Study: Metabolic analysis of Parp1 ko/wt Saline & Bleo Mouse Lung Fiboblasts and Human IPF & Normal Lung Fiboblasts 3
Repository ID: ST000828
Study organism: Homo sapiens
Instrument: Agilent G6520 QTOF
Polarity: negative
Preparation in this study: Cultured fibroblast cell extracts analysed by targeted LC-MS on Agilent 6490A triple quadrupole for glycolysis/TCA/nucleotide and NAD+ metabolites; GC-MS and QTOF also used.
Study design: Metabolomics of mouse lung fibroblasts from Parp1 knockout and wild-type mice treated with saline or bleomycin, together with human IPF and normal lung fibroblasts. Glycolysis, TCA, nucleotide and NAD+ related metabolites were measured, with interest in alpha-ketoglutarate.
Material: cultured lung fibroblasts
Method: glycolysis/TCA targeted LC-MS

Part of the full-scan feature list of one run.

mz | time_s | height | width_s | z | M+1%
307.022 | 740 | 8.5e2 | 21 | - | -
238.967 | 740 | 8.4e2 | 34 | - | -
566.900 | 742 | 7.8e2 | 34 | - | -
364.897 | 742 | 7.8e2 | 37 | - | -
633.030 | 743 | 1.6e3 | 22 | - | -
281.247 | 743 | 1.3e3 | 82 | - | -
426.936 | 743 | 9.7e2 | 56 | - | -
346.015 | 745 | 7.5e2 | 7 | - | -
171.099 | 746 | 1.1e3 | 15 | - | -
422.932 | 746 | 8.2e2 | 5 | - | -
526.898 | 747 | 1.1e3 | 7 | - | -
253.218 | 747 | 8.7e2 | 42 | - | -
480.945 | 747 | 8.5e2 | 9 | - | -
183.005 | 747 | 7.5e2 | 26 | - | -
591.010 | 747 | 7.1e2 | 11 | - | -
634.946 | 747 | 6.9e2 | 11 | - | -
378.936 | 748 | 1.1e3 | 29 | - | -
584.937 | 749 | 9.6e2 | 14 | - | -
279.230 | 749 | 6.9e2 | 13 | - | -
590.943 | 751 | 9.9e2 | 7 | - | -
528.981 | 753 | 8.8e2 | 25 | - | -
470.941 | 753 | 8.1e2 | 28 | - | -
420.940 | 755 | 1.2e3 | 10 | - | -
982.281 | 755 | 8.9e2 | 17 | - | -
256.236 | 756 | 1.9e3 | 60 | - | -
121.030 | 756 | 9.2e2 | 38 | - | -
590.949 | 756 | 8.4e2 | 7 | - | -
484.975 | 757 | 1.2e3 | 11 | - | -
255.105 | 757 | 7.9e2 | 11 | - | -
509.020 | 758 | 1.1e3 | 21 | - | -
283.045 | 758 | 7.2e2 | 6 | - | -
307.074 | 759 | 9.0e2 | 9 | - | -
225.085 | 760 | 2.1e3 | 15 | - | -
450.977 | 760 | 8.6e2 | 26 | - | -
298.924 | 760 | 8.1e2 | 18 | - | -
203.103 | 762 | 2.2e3 | 17 | - | -
176.042 | 762 | 8.3e2 | 9 | - | -
222.936 | 763 | 1.6e3 | 135 | - | -
322.966 | 763 | 1.1e3 | 16 | - | -
258.984 | 763 | 8.8e2 | 20 | - | -
388.945 | 763 | 8.2e2 | 7 | - | -
363.064 | 763 | 7.1e2 | 20 | - | -
968.000 | 764 | 1.1e3 | 68 | - | -
508.939 | 764 | 1.0e3 | 21 | - | -
257.044 | 764 | 8.4e2 | 12 | - | -
306.937 | 765 | 7.6e2 | 25 | - | -
344.932 | 766 | 8.3e2 | 46 | - | -
232.924 | 766 | 8.2e2 | 7 | - | -
299.007 | 766 | 7.7e2 | 53 | - | -
171.101 | 768 | 1.1e3 | 77 | - | -
208.934 | 768 | 9.3e2 | 19 | - | -
296.925 | 769 | 1.1e3 | 25 | - | -
152.994 | 769 | 9.3e2 | 15 | - | -
271.157 | 769 | 9.1e2 | 39 | - | -
263.013 | 770 | 2.1e3 | 18 | - | -
280.895 | 770 | 1.1e3 | 67 | - | -
340.930 | 770 | 9.9e2 | 28 | - | -
368.976 | 770 | 6.9e2 | 20 | - | -
453.093 | 771 | 3.0e3 | 37 | 1 | 19
444.900 | 771 | 9.7e2 | 22 | - | -
171.013 | 771 | 8.4e2 | 7 | - | -
286.972 | 771 | 8.4e2 | 63 | - | -
364.892 | 771 | 8.4e2 | 12 | - | -
176.045 | 771 | 7.0e2 | 24 | - | -
468.104 | 772 | 1.3e3 | 21 | - | -
470.098 | 772 | 9.3e2 | 14 | - | -
303.001 | 773 | 1.8e3 | 20 | - | -
152.998 | 773 | 7.7e2 | 10 | - | -
327.044 | 774 | 2.7e3 | 19 | - | -
419.062 | 774 | 2.1e3 | 39 | - | -
409.047 | 774 | 1.2e3 | 20 | - | -
267.026 | 774 | 8.5e2 | 17 | - | -
198.894 | 774 | 7.8e2 | 11 | - | -
298.921 | 774 | 7.8e2 | 28 | - | -
249.031 | 775 | 1.3e3 | 19 | - | -
420.933 | 775 | 8.5e2 | 18 | - | -
253.218 | 775 | 8.1e2 | 29 | - | -
171.010 | 776 | 8.7e2 | 8 | - | -
257.045 | 776 | 8.6e2 | 15 | - | -
404.962 | 776 | 7.3e2 | 8 | - | -
261.058 | 779 | 9.7e2 | 15 | - | -
806.230 | 779 | 8.6e2 | 12 | - | -
161.008 | 779 | 7.0e2 | 9 | - | -
470.105 | 779 | 6.9e2 | 7 | - | -
256.237 | 780 | 1.7e3 | 19 | - | -
154.945 | 780 | 1.4e3 | 27 | - | -
340.988 | 780 | 9.1e2 | 24 | - | -
484.979 | 780 | 7.6e2 | 20 | - | -
121.032 | 780 | 7.5e2 | 14 | - | -
232.923 | 781 | 1.4e3 | 19 | - | -
253.214 | 782 | 7.5e2 | 10 | - | -
179.055 | 783 | 1.4e3 | 8 | - | -
307.064 | 783 | 9.1e2 | 13 | - | -
177.035 | 783 | 7.4e2 | 8 | - | -
437.073 | 784 | 2.2e3 | 24 | - | -
286.059 | 784 | 1.5e3 | 19 | - | -
378.103 | 784 | 1.4e3 | 16 | - | -
827.988 | 785 | 1.0e3 | 7 | - | -
256.851 | 785 | 1.0e3 | 15 | - | -
1005.970 | 785 | 8.7e2 | 68 | - | -
258.929 | 785 | 7.4e2 | 14 | - | -
227.201 | 787 | 1.2e3 | 21 | - | -
296.926 | 788 | 8.9e2 | 22 | - | -
258.986 | 788 | 7.8e2 | 20 | - | -
390.099 | 790 | 1.5e3 | 9 | - | -
258.847 | 791 | 8.1e2 | 23 | - | -
1010.022 | 792 | 8.0e2 | 60 | - | -
366.057 | 793 | 9.6e2 | 15 | - | -
390.101 | 794 | 1.1e3 | 14 | - | -
115.075 | 794 | 1.1e3 | 134 | - | -
256.853 | 795 | 7.7e2 | 10 | - | -
261.055 | 796 | 7.7e2 | 4 | - | -
983.996 | 797 | 8.5e2 | 17 | - | -
131.081 | 797 | 8.0e2 | 32 | - | -
156.967 | 798 | 1.4e3 | 11 | - | -
173.104 | 798 | 1.3e3 | 33 | - | -
193.051 | 798 | 8.5e2 | 7 | - | -
241.216 | 799 | 1.7e3 | 212 | - | -
83.013 | 799 | 1.2e3 | 20 | - | -
71.014 | 799 | 9.4e2 | 22 | - | -
157.007 | 799 | 9.4e2 | 12 | - | -
254.960 | 799 | 7.4e2 | 24 | - | -
255.011 | 800 | 1.8e3 | 18 | - | -
130.019 | 800 | 1.4e3 | 14 | - | -
209.987 | 800 | 1.3e3 | 14 | - | -
312.964 | 800 | 1.0e3 | 4 | - | -
368.975 | 800 | 7.7e2 | 10 | - | -
192.022 | 800 | 6.9e2 | 29 | - | -
234.979 | 801 | 1.2e3 | 17 | - | -
197.003 | 801 | 1.1e3 | 7 | - | -
73.029 | 801 | 9.4e2 | 18 | - | -
194.988 | 801 | 7.9e2 | 10 | - | -
147.029 | 802 | 2.6e3 | 15 | - | -
347.022 | 802 | 2.3e3 | 19 | - | -
233.024 | 802 | 1.7e3 | 17 | - | -
102.019 | 802 | 1.3e3 | 20 | - | -
193.053 | 802 | 1.1e3 | 24 | - | -
188.941 | 802 | 7.6e2 | 21 | - | -
85.029 | 803 | 2.7e3 | 22 | - | -
312.920 | 803 | 1.0e3 | 9 | - | -
124.987 | 803 | 9.0e2 | 14 | - | -
258.988 | 803 | 7.6e2 | 20 | - | -
232.983 | 804 | 2.6e3 | 16 | - | -
257.033 | 804 | 1.3e3 | 19 | - | -
171.136 | 804 | 1.2e3 | 52 | - | -
349.041 | 804 | 7.1e2 | 11 | - | -
229.999 | 805 | 1.9e3 | 8 | - | -
256.237 | 806 | 1.8e3 | 13 | - | -
263.017 | 806 | 1.2e3 | 8 | - | -
230.974 | 806 | 1.1e3 | 11 | - | -
261.059 | 806 | 7.4e2 | 31 | - | -
130.022 | 807 | 7.1e2 | 9 | - | -
273.035 | 808 | 1.6e3 | 16 | - | -
129.089 | 808 | 8.5e2 | 31 | - | -
101.023 | 808 | 8.4e2 | 31 | - | -
286.975 | 809 | 7.9e2 | 16 | - | -
346.074 | 809 | 7.2e2 | 16 | - | -
84.993 | 809 | 7.1e2 | 25 | - | -
227.197 | 810 | 1.2e3 | 9 | - | -
406.093 | 811 | 1.6e3 | 15 | - | -
406.097 | 812 | 1.4e3 | 10 | - | -
130.086 | 812 | 7.5e2 | 68 | - | -
382.050 | 813 | 1.8e3 | 12 | - | -
116.034 | 813 | 7.6e2 | 15 | - | -
203.056 | 814 | 7.1e2 | 25 | - | -
145.097 | 815 | 2.9e3 | 57 | - | -
227.200 | 815 | 1.2e3 | 36 | - | -
285.099 | 815 | 1.1e3 | 45 | - | -
347.018 | 816 | 7.8e2 | 12 | - | -
198.966 | 817 | 1.0e3 | 26 | - | -
328.983 | 818 | 1.0e3 | 12 | - | -
238.885 | 821 | 8.8e2 | 22 | - | -
150.886 | 821 | 7.5e2 | 36 | - | -
256.851 | 822 | 1.1e3 | 53 | - | -
280.893 | 822 | 8.8e2 | 14 | - | -
450.093 | 822 | 7.6e2 | 16 | - | -
193.048 | 823 | 9.8e2 | 25 | - | -
258.846 | 825 | 1.0e3 | 16 | - | -
436.075 | 825 | 9.3e2 | 27 | - | -
246.898 | 825 | 8.2e2 | 36 | - | -
306.082 | 825 | 7.0e2 | 13 | - | -
281.248 | 826 | 1.4e3 | 217 | - | -
247.038 | 826 | 8.5e2 | 10 | - | -
363.072 | 826 | 8.4e2 | 23 | - | -
719.463 | 827 | 2.0e3 | 43 | - | -
280.976 | 827 | 7.0e2 | 20 | - | -
152.938 | 828 | 2.0e3 | 49 | - | -
723.495 | 828 | 1.7e3 | 74 | - | -
222.938 | 829 | 1.2e3 | 5 | - | -
227.097 | 829 | 1.0e3 | 10 | - | -
135.032 | 832 | 1.0e3 | 9 | - | -
725.515 | 832 | 7.0e2 | 49 | - | -
419.060 | 833 | 7.7e2 | 11 | - | -
333.058 | 834 | 1.9e3 | 13 | - | -
807.988 | 834 | 1.6e3 | 189 | - | -
605.996 | 834 | 1.6e3 | 232 | - | -
232.924 | 834 | 1.0e3 | 18 | - | -
722.487 | 834 | 8.3e2 | 48 | - | -
200.888 | 835 | 1.2e3 | 34 | - | -
254.961 | 835 | 8.9e2 | 23 | - | -
